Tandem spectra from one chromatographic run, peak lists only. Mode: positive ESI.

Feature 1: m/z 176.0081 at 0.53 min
146.005/107,137.003/33,129.997/47,129.005/33,125.009/34,117.001/28,116.004/495,109.988/101,107.991/50,107.000/52,104.013/283,96.002/136,95.008/999,93.992/30,87.999/31,86.997/85,86.003/287,77.995/51,76.996/115,74.973/44

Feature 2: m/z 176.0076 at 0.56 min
155.009/28,146.008/188,138.004/43,125.010/132,116.999/27,116.005/360,107.093/39,106.999/91,104.977/25,104.013/265,97.998/45,97.005/35,96.005/92,95.009/999,87.987/31,86.990/110,86.075/61,86.003/268,77.987/76,77.000/50,70.980/34

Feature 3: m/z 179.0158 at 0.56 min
159.004/381,143.982/52,140.010/342,139.013/86,125.000/153,101.002/999

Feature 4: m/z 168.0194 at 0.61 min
139.014/103,138.020/98,131.006/116,129.015/94,121.990/76,119.004/79,111.003/76,110.010/235,109.009/165,108.017/999,104.968/141,102.997/164,101.997/831,101.977/154,101.005/270,100.987/106,100.001/442,92.993/109,91.984/254,89.007/98,88.005/167,79.003/99

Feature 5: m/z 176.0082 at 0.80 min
146.007/54,140.979/35,125.011/100,118.993/50,116.004/543,108.994/76,106.999/57,104.013/567,99.075/50,96.004/52,95.008/999,86.992/181,86.966/64,86.003/522,77.988/47,76.998/126,72.952/39

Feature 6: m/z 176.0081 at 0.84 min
146.005/144,138.979/47,125.008/48,116.005/529,112.004/24,106.997/183,106.009/63,104.012/234,103.975/34,102.951/45,97.002/50,96.000/94,95.008/999,92.125/56,88.936/42,86.991/65,86.003/505,77.987/72,76.998/111

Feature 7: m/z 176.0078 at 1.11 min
146.007/165,134.976/40,125.012/69,122.031/64,117.004/50,116.098/82,116.006/407,104.008/352,99.005/47,97.994/56,96.009/92,95.009/999,94.968/34,87.995/143,86.976/134,86.004/465,76.997/184

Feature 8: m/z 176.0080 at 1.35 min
146.006/143,136.953/32,125.008/89,120.953/32,116.005/379,107.000/154,105.014/155,104.057/25,104.014/414,103.996/55,97.996/46,95.009/999,88.981/58,86.994/131,86.975/77,86.002/400,85.986/65,79.020/43,76.999/163

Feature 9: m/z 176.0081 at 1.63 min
137.002/37,125.011/46,119.894/33,118.002/56,117.063/37,116.005/576,109.987/89,107.993/59,107.001/55,104.016/324,97.001/73,96.000/67,95.009/999,86.992/65,86.002/305,84.097/82,79.018/51,76.998/66,70.923/96

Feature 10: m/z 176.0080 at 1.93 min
147.009/42,146.007/201,137.002/29,125.015/84,119.002/47,117.005/46,116.005/361,106.995/27,104.012/383,96.012/55,95.009/999,86.992/48,86.004/432,76.998/135

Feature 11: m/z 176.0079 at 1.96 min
146.008/63,137.995/26,137.003/31,125.011/27,116.095/48,116.005/289,104.014/435,96.002/180,95.009/999,87.998/33,86.993/111,86.004/461,77.989/20,76.995/81

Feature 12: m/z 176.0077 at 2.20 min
146.007/146,125.010/120,116.004/220,109.987/23,106.995/48,105.012/34,104.014/192,102.949/24,99.010/67,97.997/38,96.994/28,95.009/999,90.000/35,86.995/162,86.003/259,85.096/21,78.991/38,76.992/25,74.976/24,73.980/26,72.990/24

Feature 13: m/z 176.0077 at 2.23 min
146.009/230,125.010/76,118.992/44,116.005/327,109.991/65,107.988/43,107.001/148,104.014/566,97.996/63,96.002/107,95.009/999,86.993/95,86.004/595,78.010/43,77.985/61,77.000/237,72.884/29

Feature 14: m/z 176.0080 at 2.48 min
146.008/164,137.002/35,134.979/35,125.010/163,116.084/24,116.006/336,109.988/30,106.998/68,105.007/52,104.014/274,99.989/53,97.993/25,97.002/26,96.002/123,95.973/36,95.009/999,87.996/31,86.992/56,86.002/220,82.095/45,77.988/62,76.998/108

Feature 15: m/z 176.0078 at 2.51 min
146.007/37,133.019/33,126.009/27,120.002/28,118.000/31,116.005/290,108.990/28,107.983/49,106.999/69,104.014/372,103.005/25,102.036/36,97.005/26,95.997/64,95.009/999,87.996/45,86.993/51,86.034/24,86.003/234,85.981/25,76.998/102,72.989/37

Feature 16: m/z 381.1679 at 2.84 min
381.168/823,363.156/292,321.113/165,317.157/111,288.089/111,287.094/999,259.060/99,247.060/687,245.081/530,209.044/134,169.011/857,167.033/164,155.050/156,147.043/128,135.116/495,119.084/160,107.087/477,105.069/103,105.036/921,103.057/104,93.069/372,91.055/263

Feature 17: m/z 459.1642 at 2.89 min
427.140/99,382.142/61,381.138/108,379.118/164,366.141/66,365.135/149,353.141/98,321.106/74,245.078/256,207.065/102,204.071/95,203.070/605,202.067/74,191.041/56,181.049/999,180.073/101,163.039/61,153.057/84,151.076/301,138.031/134,125.060/149,124.051/57

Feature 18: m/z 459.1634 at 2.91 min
423.177/89,383.153/60,381.138/157,369.094/73,367.122/167,365.143/79,350.116/65,311.053/158,245.082/283,208.075/69,203.072/485,182.054/70,181.049/999,180.077/79,179.069/296,161.061/63,161.024/129,153.054/64,151.077/117,147.081/87,133.028/63,125.062/76

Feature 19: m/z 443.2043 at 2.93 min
426.190/82,425.198/625,408.182/81,407.184/252,370.139/123,369.135/911,352.125/95,351.123/999,339.117/77,336.101/148,297.068/92,296.068/440,295.060/773,283.060/134,268.070/124,267.064/180,154.062/63,153.056/318,139.038/85,125.060/219,121.101/110,95.014/68

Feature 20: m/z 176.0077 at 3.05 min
146.006/331,137.006/75,136.958/52,126.012/135,125.010/210,121.934/74,117.002/117,116.006/487,109.988/55,107.999/71,107.000/173,104.013/999,103.076/98,102.948/72,97.996/196,97.003/79,95.997/206,95.009/947,86.992/306,86.004/977,77.988/104,76.999/242

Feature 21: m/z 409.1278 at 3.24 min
409.134/708,393.127/127,382.142/168,381.132/999,365.150/124,353.134/86,351.086/120,349.096/120,321.113/131,291.066/137,252.075/76,249.087/77,239.071/92,203.070/226,193.049/92,191.068/82,187.034/155,167.035/140,160.054/141,150.032/80,149.024/104,119.048/125

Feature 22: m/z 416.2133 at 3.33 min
416.216/519,385.196/273,381.169/160,363.162/999,346.144/201,342.144/130,323.127/223,316.133/158,285.118/124,273.079/134,247.061/200,189.127/130,169.010/283,164.117/189,163.111/464,155.048/126,147.081/113,145.099/165,143.084/140,135.117/428,106.035/150,105.032/596

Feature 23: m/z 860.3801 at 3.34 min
434.229/52,433.223/275,416.216/140,415.214/999,413.196/303,400.189/63,393.139/82,385.190/139,384.195/351,381.177/50,373.162/83,370.171/48,369.170/94,363.156/83,359.147/59,353.175/60,347.143/81,346.141/204,331.119/117,329.142/47,315.122/60,163.110/187

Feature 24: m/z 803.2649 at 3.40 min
394.139/175,393.135/999,378.113/20,365.140/41,363.122/25,363.086/33,362.114/143,361.110/123,348.095/27,347.091/101,333.114/133,318.091/21,293.083/31

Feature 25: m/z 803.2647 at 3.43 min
395.137/23,394.138/177,393.134/999,378.111/22,366.142/23,365.139/61,363.114/35,363.088/36,362.116/130,361.109/125,348.099/20,347.091/101,333.113/114,318.091/43,293.077/33,191.069/21

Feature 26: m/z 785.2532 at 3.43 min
395.148/27,394.139/163,393.134/999,363.117/25,363.092/28,362.114/105,361.106/102,347.093/105,346.085/34,333.113/143

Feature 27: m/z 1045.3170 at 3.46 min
878.250/85,877.241/147,860.225/153,859.228/316,635.689/250,635.192/199,634.682/132,634.182/118,626.179/64,503.122/95,485.111/133,483.103/92,467.096/107,439.108/54,394.134/158,393.133/857,392.121/184,391.116/486,366.145/195,365.139/999,362.111/54,191.071/74

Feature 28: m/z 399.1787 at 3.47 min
382.161/118,381.172/822,366.135/66,313.110/61,262.123/87,256.041/72,241.118/121,230.056/83,187.040/128,159.119/56,147.047/384,136.121/61,135.115/718,135.043/82,107.085/295,106.035/112,105.033/999,104.991/102,104.037/77,93.070/132,93.052/69,77.039/201

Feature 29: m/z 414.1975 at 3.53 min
334.138/199,316.128/240,299.091/67,288.131/74,281.083/432,271.096/66,258.057/141,253.086/252,253.048/86,237.089/97,235.076/122,225.097/93,225.051/125,220.067/125,197.058/73,179.078/67,155.046/62,123.044/72,119.047/86,105.033/809,81.069/999,79.053/90

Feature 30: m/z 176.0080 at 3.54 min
149.996/64,146.004/41,137.000/67,136.959/71,117.004/72,116.006/234,106.999/77,105.014/56,104.015/265,100.983/79,97.996/71,95.999/181,95.008/999,94.000/76,87.997/43,86.993/355,86.003/531,79.024/87,76.998/125,74.973/41,69.982/54

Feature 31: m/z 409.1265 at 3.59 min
409.130/999,378.110/240,377.100/756,363.081/143,349.108/333,347.056/227,335.708/143,334.078/135,321.128/145,320.069/95,319.055/145,302.074/106,293.073/210,278.099/129,267.096/99,261.052/108,237.106/103,235.063/95,207.063/148,157.069/101,155.061/105,105.034/157

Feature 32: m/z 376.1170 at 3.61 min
376.116/999,361.092/35,358.107/57,347.074/96,346.068/432,345.975/35,343.082/36,334.104/39,333.095/138,332.092/33,330.101/45,322.070/35,319.074/69,318.075/211,290.078/41,251.082/33,249.088/29,219.045/28,190.048/52,149.059/36,79.050/28,79.021/37

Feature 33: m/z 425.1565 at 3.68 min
425.162/999,394.138/332,393.132/757,379.122/90,378.107/86,369.097/221,365.138/185,338.081/78,337.071/262,323.056/471,322.051/102,309.074/133,305.051/75,295.056/159,294.054/239,279.029/146,277.056/73,266.059/120,251.037/99,238.065/73,237.052/80,221.081/86

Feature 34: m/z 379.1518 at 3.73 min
301.109/238,299.095/153,273.095/120,271.062/127,259.065/999,257.095/111,255.123/116,225.087/95,211.040/95,203.068/141,199.024/182,182.010/124,181.014/565,165.021/136,159.040/145,147.084/90,105.033/560,99.048/101,95.049/145,83.015/192,81.070/109,79.055/97

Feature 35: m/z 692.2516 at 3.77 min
525.692/56,525.193/189,524.692/501,524.189/999,509.160/52,472.660/46,374.126/57,365.123/88,359.129/454,350.102/366,341.098/57,338.154/41,337.144/57,335.077/121,326.072/116,322.100/73,313.095/56,307.073/53,298.069/127,289.069/55,233.079/137,215.071/45

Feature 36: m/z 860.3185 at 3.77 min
525.692/40,525.191/221,524.690/633,524.189/999,509.167/29,472.656/36,472.157/61,374.128/131,365.125/124,351.105/28,350.101/382,341.096/67,337.147/46,335.078/101,326.071/68,322.097/55,313.094/63,307.074/43,298.070/94,289.066/26,261.064/26,233.081/72

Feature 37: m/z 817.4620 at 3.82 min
410.235/100,409.237/154,353.179/41,341.172/45,340.176/47,339.160/86,324.167/100,323.168/802,286.118/53,285.113/223,268.106/221,267.101/733,237.119/54,236.077/58,235.097/77,213.090/73,209.118/55,182.057/108,181.049/999,179.068/55,179.036/46,91.056/158

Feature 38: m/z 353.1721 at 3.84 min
305.117/79,297.113/999,290.097/68,281.122/48,273.099/57,251.066/124,237.090/110,224.083/97,223.071/70,209.092/74,203.109/50,194.071/67,193.084/65,181.065/66,165.064/48,158.080/61,153.057/88,150.060/66,145.067/46,134.068/58,121.064/54,91.054/82

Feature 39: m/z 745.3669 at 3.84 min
510.789/69,408.191/69,377.107/71,339.160/102,338.143/412,337.147/999,334.195/77,327.674/96,323.163/567,294.918/74,285.118/110,267.096/248,263.143/75,255.098/79,233.081/341,233.031/68,227.072/107,213.092/136,181.052/345,179.032/152,151.073/90,105.071/78

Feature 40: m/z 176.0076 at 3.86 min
146.008/198,117.999/52,117.009/79,116.966/45,116.007/290,107.000/54,104.015/512,96.001/125,95.009/999,86.994/210,86.003/391,78.995/53,77.989/100,76.998/163

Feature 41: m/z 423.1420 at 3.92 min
393.131/121,392.137/235,391.119/999,378.100/128,377.102/434,376.096/131,365.106/177,364.133/176,363.122/316,361.073/213,334.082/187,333.077/624,332.080/109,323.075/108,317.081/149,305.081/182,303.069/98,290.060/110,275.104/99,221.078/359,206.055/135,149.061/128

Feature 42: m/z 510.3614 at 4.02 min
415.209/115,402.286/70,401.292/669,383.279/182,353.173/81,332.291/83,331.285/428,314.276/156,314.242/59,313.276/999,257.249/97,240.237/215,239.238/922,221.226/97,145.050/109,137.136/85,109.101/196,96.089/68,95.085/287,85.098/135,81.072/95,71.085/132

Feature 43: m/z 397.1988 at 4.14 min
397.201/342,366.179/137,365.176/962,310.115/59,309.112/316,285.112/85,283.096/199,257.084/64,244.069/84,243.065/769,231.065/181,219.065/70,205.048/76,183.029/214,179.034/83,166.020/77,165.018/999,141.017/61,109.102/72,107.084/60,105.033/203,81.070/67

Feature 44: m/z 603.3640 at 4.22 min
585.349/279,567.347/83,517.301/108,381.171/164,328.123/87,327.123/999,309.109/296,255.062/260,203.179/173,195.026/109,177.017/203,149.131/87,147.116/272,135.119/108,123.116/102,121.101/278,119.084/193,107.085/99,105.069/204,105.034/309,93.071/137,81.069/105

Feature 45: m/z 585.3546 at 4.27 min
518.295/184,517.295/529,499.287/263,339.121/236,328.123/219,327.122/972,321.107/162,310.118/231,309.112/999,267.065/187,255.066/493,249.073/128,232.066/123,231.065/515,217.084/131,205.195/221,205.085/173,195.030/255,177.020/301,149.131/176,135.078/134,105.033/726

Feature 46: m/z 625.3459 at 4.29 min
625.354/999,585.346/62,557.284/127,549.306/89,471.177/83,469.158/69,467.175/62,456.198/72,403.141/58,389.138/56,362.106/84,361.118/58,350.101/79,349.103/436,349.027/59,348.088/96,324.152/76,189.125/65,157.087/59,149.131/71,106.037/58,105.033/202

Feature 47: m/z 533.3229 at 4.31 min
533.325/999,516.325/172,515.318/560,497.305/235,445.272/272,429.257/226,343.171/142,330.147/142,329.140/325,311.129/756,257.078/263,253.068/158,179.032/207,149.132/252,135.115/237,123.115/230,121.101/147,119.084/142,107.085/194,105.034/917,95.085/193,93.067/272

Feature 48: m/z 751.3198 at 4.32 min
525.164/420,455.196/456,435.091/391,388.160/532,387.157/999,365.099/367,361.289/361,350.246/482,342.105/445,325.038/376,273.067/443,236.081/363,229.117/480,222.221/495,203.109/367,151.110/367,149.132/880,147.058/554,147.041/437,123.118/482,121.097/748,81.067/357

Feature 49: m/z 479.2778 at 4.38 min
461.267/263,443.244/164,393.201/152,392.240/166,391.217/142,377.185/130,376.190/166,361.177/104,321.149/97,320.138/82,307.128/248,279.094/78,255.104/124,241.084/115,229.083/119,217.082/95,215.070/127,209.049/104,159.086/85,135.115/189,105.033/999,83.084/117

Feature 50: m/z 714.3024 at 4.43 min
714.305/999,699.276/15,697.324/12,696.297/30,685.269/12,658.228/20,656.230/12,536.180/23,467.202/48,466.201/214,452.168/16,451.172/51,449.183/17,448.191/57,437.153/29,436.152/122,434.172/54,433.164/13,416.161/12,233.078/13,194.049/15,193.049/198

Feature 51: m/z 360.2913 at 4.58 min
298.879/49,283.286/46,282.279/819,272.862/51,265.251/68,256.155/98,247.240/59,238.252/61,224.952/51,184.176/93,174.930/62,165.083/106,149.130/131,123.102/69,121.099/67,109.101/110,97.030/73,81.070/65,79.053/70,79.021/999,72.081/65,70.071/83

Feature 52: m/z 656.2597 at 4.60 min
656.262/999,641.236/23,627.222/17,626.226/15,600.205/33,586.180/17,565.204/12,564.201/25,496.162/21,419.116/21,409.164/78,408.158/325,395.138/12,394.142/162,393.135/370,392.117/17,365.132/15,364.134/22,350.125/17,233.077/22,211.054/12,193.048/34

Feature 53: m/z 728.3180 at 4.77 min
728.324/999,698.276/24,697.314/31,696.291/43,684.297/25,683.283/94,682.285/130,626.228/23,604.230/22,536.170/31,481.230/38,480.217/147,450.206/33,450.180/33,449.193/25,448.196/140,435.180/73,434.175/272,433.170/49,249.111/24,194.053/26,193.050/223

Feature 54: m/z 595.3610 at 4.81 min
382.172/98,381.172/999,363.159/177,335.165/54,321.109/58,287.088/79,285.116/55,247.061/240,245.082/69,217.122/71,211.039/70,185.006/71,184.977/61,169.015/297,163.106/98,147.046/135,135.118/288,107.083/110,105.035/247,94.075/69,93.069/97,79.054/57

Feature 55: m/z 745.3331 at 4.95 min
382.173/261,381.170/999,365.175/136,364.160/99,363.158/430,321.113/88,287.092/93,285.113/80,248.064/65,247.061/674,245.078/71,243.066/159,229.047/127,187.022/95,175.114/63,169.014/162,163.112/104,135.117/211,119.085/71,107.084/85,105.034/262,93.069/210

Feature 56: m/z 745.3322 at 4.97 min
382.177/222,381.170/999,365.171/129,363.159/434,321.152/75,321.109/148,287.119/62,287.090/169,285.114/130,247.062/592,247.018/61,245.077/156,243.063/101,229.051/124,201.056/124,187.027/97,173.094/63,169.015/274,163.112/147,135.116/404,107.087/159,105.032/208

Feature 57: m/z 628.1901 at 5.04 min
445.118/125,429.090/144,372.105/223,371.101/666,360.025/138,359.026/206,356.071/318,355.070/999,300.060/318,299.060/891,297.077/310,285.008/540,283.031/198,281.048/347,227.024/107,225.043/910,223.063/787,207.035/178,167.058/151,149.042/141,91.058/323,73.046/315

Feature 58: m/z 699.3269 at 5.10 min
699.334/999,620.272/90,619.276/140,540.208/44,539.204/118,499.232/53,498.237/165,497.235/754,469.203/90,418.175/228,417.170/729,417.121/41,389.141/68,375.120/145,365.175/64,357.130/91,339.125/102,188.132/44,106.037/46,105.034/716,81.070/207,77.039/44

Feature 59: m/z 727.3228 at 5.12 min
727.330/77,709.322/89,629.264/78,606.301/218,605.293/900,577.291/140,526.228/305,525.227/999,497.240/63,469.246/81,445.169/104,417.171/70,377.174/104,321.112/94,298.114/75,297.114/329,295.099/60,219.068/109,106.037/76,105.033/538,81.067/210,79.052/68

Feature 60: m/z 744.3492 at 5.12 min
727.338/70,606.291/240,605.292/800,577.295/90,527.242/56,526.232/284,525.230/999,497.233/70,469.244/66,445.163/92,401.177/61,389.178/203,377.181/129,365.174/149,363.155/96,321.112/153,311.129/60,298.122/73,297.114/192,219.064/69,105.033/459,81.069/170

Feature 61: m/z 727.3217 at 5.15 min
647.263/54,606.298/269,605.294/826,578.295/70,577.300/189,559.284/47,537.228/49,527.241/71,526.234/308,525.231/999,497.238/63,445.163/48,390.177/50,389.177/170,377.179/141,322.115/58,321.117/211,297.115/311,219.066/108,106.037/62,105.033/286,81.070/124

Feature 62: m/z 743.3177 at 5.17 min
645.259/54,606.297/42,605.296/126,526.234/40,525.231/132,380.165/74,379.158/390,366.183/180,365.178/999,361.144/65,337.109/35,297.115/59,286.116/47,285.113/402,259.062/102,257.083/50,243.068/60,207.067/184,181.015/54,133.101/37,105.034/263,81.070/174

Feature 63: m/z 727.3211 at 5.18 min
727.313/141,647.261/199,646.254/412,645.259/56,605.296/68,567.196/416,566.193/999,565.186/347,548.180/52,525.225/196,521.190/55,520.190/223,519.187/61,321.114/51,311.109/62,297.114/136,241.088/107,219.066/58,106.038/109,105.033/683,82.074/63,81.070/460

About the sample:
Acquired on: Maxis II HD Bruker q-TOF
This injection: material: 4-[(3S)-7-hydroxy-8-(3-methylbut-2-enyl)-3,4-dihydro-2H-chromen-3-yl]benzene-1,3-diol; run type: standard
Title: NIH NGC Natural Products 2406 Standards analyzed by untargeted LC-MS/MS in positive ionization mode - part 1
